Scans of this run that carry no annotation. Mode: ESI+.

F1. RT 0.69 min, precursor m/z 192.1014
108.0729 (0.075)
117.0594 (0.083)
131.0003 (0.054)
134.0594 (0.161)
135.1159 (0.092)
135.9425 (0.063)
144.9610 (0.063)
145.9715 (0.079)
146.0577 (0.052)
149.0830 (0.069)
150.0887 (0.163)
153.0284 (0.090)
163.0266 (0.063)
168.9219 (0.054)
170.9136 (0.050)
181.0356 (0.052)
182.1148 (0.081)
192.1000 (1.000)

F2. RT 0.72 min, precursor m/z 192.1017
99.9846 (0.062)
128.0451 (0.126)
134.0630 (0.100)
146.0620 (0.079)
149.0886 (0.097)
150.0937 (0.202)
150.9350 (0.094)
181.0364 (0.085)
192.1003 (1.000)

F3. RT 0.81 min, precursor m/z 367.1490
159.0654 (0.091)
160.0757 (0.094)
170.0600 (0.099)
171.0665 (0.096)
174.0909 (0.340)
185.0836 (0.097)
198.0921 (0.230)
216.1025 (0.576)
227.0938 (0.222)
290.0972 (0.092)
302.0988 (0.146)
320.1122 (1.000)
321.1193 (0.202)
338.1257 (0.802)
339.1266 (0.166)
350.1238 (0.579)
351.1270 (0.212)
367.1490 (0.905)

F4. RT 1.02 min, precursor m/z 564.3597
87.0455 (0.180)
89.0593 (0.779)
116.0799 (0.133)
133.0848 (0.581)
175.0981 (0.156)
177.1152 (0.416)
190.9994 (0.100)
283.1845 (0.115)
309.1861 (0.177)
319.2060 (0.112)
327.2058 (0.147)
327.8328 (0.103)
415.2811 (0.103)
499.2001 (0.109)
503.3065 (0.215)
547.3251 (1.000)
548.3329 (0.525)
564.3641 (0.699)

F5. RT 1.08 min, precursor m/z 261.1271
145.1036 (0.101)
179.8911 (0.101)
183.0682 (0.140)
188.1071 (0.125)
190.9479 (0.128)
191.8045 (0.089)
211.0028 (0.109)
214.0899 (0.082)
218.0799 (0.218)
218.8985 (0.121)
232.0972 (0.580)
244.0972 (0.078)
261.1258 (1.000)

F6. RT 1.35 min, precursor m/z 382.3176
152.9980 (0.047)
156.1370 (0.343)
183.1493 (1.000)
184.1472 (0.147)
293.1974 (0.053)
331.1967 (0.042)
357.2091 (0.067)

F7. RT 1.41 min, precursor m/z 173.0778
84.9596 (0.146)
92.9492 (0.101)
98.9924 (0.049)
106.9933 (0.078)
113.0955 (0.068)
115.0729 (0.085)
115.9993 (0.049)
122.0191 (0.049)
136.0682 (0.042)
140.0271 (0.078)
145.0748 (0.289)
146.9558 (0.078)
150.0128 (0.240)
155.9730 (0.078)
159.0863 (0.085)
167.9504 (0.064)
173.0778 (1.000)

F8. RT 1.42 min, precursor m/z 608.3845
89.0601 (0.664)
97.0995 (0.125)
133.0854 (0.631)
135.1034 (0.164)
167.9855 (0.128)
175.0939 (0.110)
177.1116 (0.804)
187.1173 (0.104)
219.1213 (0.232)
221.1455 (0.247)
239.1370 (0.137)
309.1879 (0.107)
310.1993 (0.113)
327.1993 (0.131)
516.7054 (0.116)
591.3528 (1.000)
592.3508 (0.196)
608.3798 (0.610)

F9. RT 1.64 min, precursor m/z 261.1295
102.9712 (0.108)
113.0366 (0.197)
149.9073 (0.076)
174.9841 (0.108)
177.0443 (0.116)
198.0878 (0.112)
246.8936 (0.096)
259.1154 (0.048)
261.1296 (1.000)

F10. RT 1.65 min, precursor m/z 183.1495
74.9526 (0.083)
85.0681 (0.174)
97.9681 (0.806)
99.9493 (0.100)
113.9626 (0.832)
114.9650 (0.165)
115.9777 (0.265)
126.9672 (0.094)
127.9776 (0.100)
131.9742 (0.490)
136.9543 (0.111)
141.9572 (0.151)
156.1384 (0.935)
157.1372 (0.088)
159.9698 (0.826)
171.0305 (0.114)
177.9811 (0.293)
183.1475 (1.000)

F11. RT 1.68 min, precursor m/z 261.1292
91.0500 (0.115)
109.1014 (0.115)
123.0827 (0.060)
125.0922 (0.107)
154.0930 (0.118)
159.0645 (0.104)
172.9909 (0.099)
229.0352 (0.049)
236.9424 (0.071)
237.9485 (0.085)
243.1145 (0.140)
259.1210 (0.165)
261.1315 (1.000)

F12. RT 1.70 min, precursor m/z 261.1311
127.8831 (0.075)
172.9428 (0.094)
185.0113 (0.075)
191.1783 (0.070)
209.9574 (0.105)
211.0999 (0.032)
230.9238 (0.051)
232.1025 (0.089)
261.1323 (1.000)

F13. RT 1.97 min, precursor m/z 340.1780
89.0587 (0.114)
116.9329 (0.090)
164.0749 (0.092)
177.1075 (0.070)
178.0687 (0.102)
189.0434 (0.109)
195.0094 (0.060)
243.9055 (0.075)
246.0063 (0.065)
275.9736 (0.090)
303.3095 (0.072)
310.1462 (0.077)
313.2032 (0.062)
315.3672 (0.097)
331.9038 (0.075)
335.1907 (0.075)
338.2073 (0.082)
340.1789 (1.000)

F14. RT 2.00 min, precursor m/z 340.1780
83.0226 (0.051)
89.0583 (0.140)
129.9671 (0.059)
133.0863 (0.134)
156.9976 (0.066)
168.9953 (0.059)
175.0251 (0.051)
177.1133 (0.059)
195.9822 (0.068)
209.9428 (0.130)
242.9229 (0.059)
255.9824 (0.053)
295.0047 (0.059)
295.8710 (0.053)
312.1880 (0.055)
314.9615 (0.055)
315.8884 (0.062)
340.1756 (1.000)

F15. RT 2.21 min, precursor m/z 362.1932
80.0525 (0.035)
87.0409 (0.034)
111.0456 (0.062)
133.0873 (0.062)
134.0901 (0.036)
135.1106 (0.037)
144.0743 (0.087)
186.0896 (0.062)
218.0983 (0.042)
229.9545 (0.035)
230.0062 (0.060)
233.0758 (0.034)
234.0707 (0.047)
338.1892 (0.039)
339.2215 (0.051)
359.6896 (0.052)
360.1805 (0.051)
362.1928 (1.000)

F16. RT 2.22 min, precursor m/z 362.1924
89.0589 (0.177)
133.0900 (0.026)
149.0555 (0.030)
166.0902 (0.079)
177.1108 (0.056)
225.0624 (0.035)
227.1143 (0.031)
229.0485 (0.030)
237.1155 (0.027)
261.1017 (0.030)
278.0970 (0.033)
279.8017 (0.024)
305.3630 (0.035)
315.9450 (0.045)
353.0664 (0.026)
359.6788 (0.049)
360.1994 (0.070)
362.1922 (1.000)

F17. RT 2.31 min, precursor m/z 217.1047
89.0612 (0.133)
106.0840 (0.106)
154.9406 (0.049)
155.0805 (0.062)
186.9273 (0.030)
193.9803 (0.087)
202.9657 (0.108)
217.1030 (1.000)

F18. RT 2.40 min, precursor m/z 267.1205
133.9570 (0.095)
141.0255 (0.090)
148.9855 (0.085)
156.9959 (0.108)
189.0516 (0.093)
196.0613 (0.085)
207.1035 (0.225)
210.9691 (0.108)
220.9023 (0.040)
227.1025 (0.079)
238.1430 (0.095)
251.1843 (0.090)
267.1178 (1.000)

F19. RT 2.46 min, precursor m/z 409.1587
89.0557 (0.389)
133.0878 (0.279)
143.0731 (0.233)
155.0744 (0.251)
173.0852 (0.463)
174.0883 (0.272)
183.0614 (0.233)
184.0749 (0.247)
186.0894 (0.332)
188.1049 (0.615)
210.0928 (0.290)
216.1001 (1.000)
243.1144 (0.247)
252.0958 (0.247)
275.1358 (0.746)
288.0916 (0.237)
314.0988 (0.311)
373.1339 (0.226)

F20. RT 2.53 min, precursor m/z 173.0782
90.9053 (0.104)
95.0892 (0.110)
131.9867 (0.107)
140.9392 (0.048)
149.9284 (0.051)
150.0123 (0.161)
163.0093 (0.068)
173.0763 (1.000)

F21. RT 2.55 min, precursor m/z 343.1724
81.0730 (0.041)
83.0879 (0.053)
85.1017 (0.051)
87.0775 (0.040)
119.0836 (0.054)
144.0857 (0.040)
170.1081 (0.044)
221.1157 (0.064)
257.1436 (0.036)
277.0840 (0.046)
281.1453 (0.049)
287.1686 (0.038)
291.2034 (0.039)
299.1110 (0.068)
341.1153 (0.046)
341.1508 (0.135)
341.2414 (0.039)
343.1738 (1.000)

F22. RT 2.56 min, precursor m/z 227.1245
96.9613 (0.068)
119.9526 (0.092)
125.0252 (0.053)
128.0263 (0.079)
146.9670 (0.050)
155.9725 (0.053)
181.9520 (0.136)
182.0795 (0.055)
184.9245 (0.048)
186.9533 (0.050)
188.0486 (0.075)
204.0718 (0.086)
227.1246 (1.000)

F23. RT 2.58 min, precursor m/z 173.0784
89.9398 (0.068)
121.9657 (0.126)
125.9583 (0.079)
145.0780 (0.031)
148.9719 (0.060)
149.9405 (0.068)
149.9542 (0.071)
150.0127 (0.089)
154.0788 (0.076)
173.0767 (1.000)

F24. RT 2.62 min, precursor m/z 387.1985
79.0565 (0.057)
80.0564 (0.054)
91.0579 (0.058)
137.0822 (0.078)
149.0933 (0.151)
193.0518 (0.054)
217.1221 (0.052)
243.2141 (0.055)
246.1315 (0.114)
266.1391 (0.055)
275.0908 (0.087)
279.2133 (0.052)
323.1924 (0.069)
356.9071 (0.057)
369.3494 (0.057)
385.1973 (0.075)
385.3442 (0.150)
387.1967 (1.000)

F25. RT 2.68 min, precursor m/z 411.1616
79.0559 (0.057)
87.0437 (0.053)
108.9469 (0.051)
135.0303 (0.064)
193.0487 (0.086)
199.1332 (0.071)
211.1011 (0.054)
232.1718 (0.061)
239.0922 (0.068)
251.0795 (0.059)
271.9239 (0.053)
275.1222 (0.057)
310.1649 (0.053)
351.1400 (0.097)
352.1469 (0.135)
353.1512 (0.060)
392.2101 (0.091)
411.1635 (1.000)

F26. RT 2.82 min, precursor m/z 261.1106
119.0861 (0.086)
141.1246 (0.052)
170.0837 (0.053)
201.1537 (0.122)
215.1597 (0.084)
223.0184 (0.090)
241.0626 (0.031)
246.0544 (0.071)
255.0387 (0.034)
258.9424 (0.034)
259.1194 (0.036)
261.1093 (1.000)

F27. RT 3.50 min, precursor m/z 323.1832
95.0491 (0.083)
97.1055 (0.154)
105.0753 (0.118)
123.0688 (0.071)
131.0867 (0.255)
137.0831 (0.073)
143.0890 (0.109)
151.1136 (0.099)
185.0206 (0.080)
236.1786 (0.173)
237.1790 (0.137)
263.1552 (0.059)
290.2118 (0.050)
291.1950 (0.080)
321.2315 (0.061)
323.1826 (1.000)

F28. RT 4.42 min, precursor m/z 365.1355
87.0440 (0.049)
93.0692 (0.033)
130.9617 (0.048)
133.0998 (0.043)
163.1123 (0.035)
163.1476 (0.041)
178.9880 (0.032)
189.1624 (0.033)
191.1053 (0.042)
195.1191 (0.047)
213.9312 (0.040)
216.1203 (0.031)
251.1133 (0.043)
271.2806 (0.027)
304.0499 (0.037)
306.1677 (0.041)
363.1922 (0.027)
365.1335 (1.000)

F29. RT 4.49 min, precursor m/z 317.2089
81.0314 (0.045)
107.0835 (0.034)
119.0932 (0.047)
122.0851 (0.082)
130.0761 (0.043)
135.1148 (0.046)
155.0349 (0.054)
158.1153 (0.034)
207.0561 (0.061)
215.0391 (0.035)
231.2164 (0.062)
256.2654 (0.045)
270.2707 (0.089)
283.3503 (0.069)
298.2544 (0.026)
315.1489 (0.043)
315.3061 (0.016)
317.2135 (1.000)

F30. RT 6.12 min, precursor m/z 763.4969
761.5020 (0.753)
763.4981 (1.000)

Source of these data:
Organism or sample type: Homo sapiens
Instrument: maXis
Preparation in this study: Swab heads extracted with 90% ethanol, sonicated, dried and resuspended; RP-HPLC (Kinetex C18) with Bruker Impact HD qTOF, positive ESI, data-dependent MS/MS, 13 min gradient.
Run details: material: feces (swab extract); extract: 90% ethanol; method: RP C18 LC-MS/MS positive, maXis qTOF
Data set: AMG 500 antibiotics 09222016
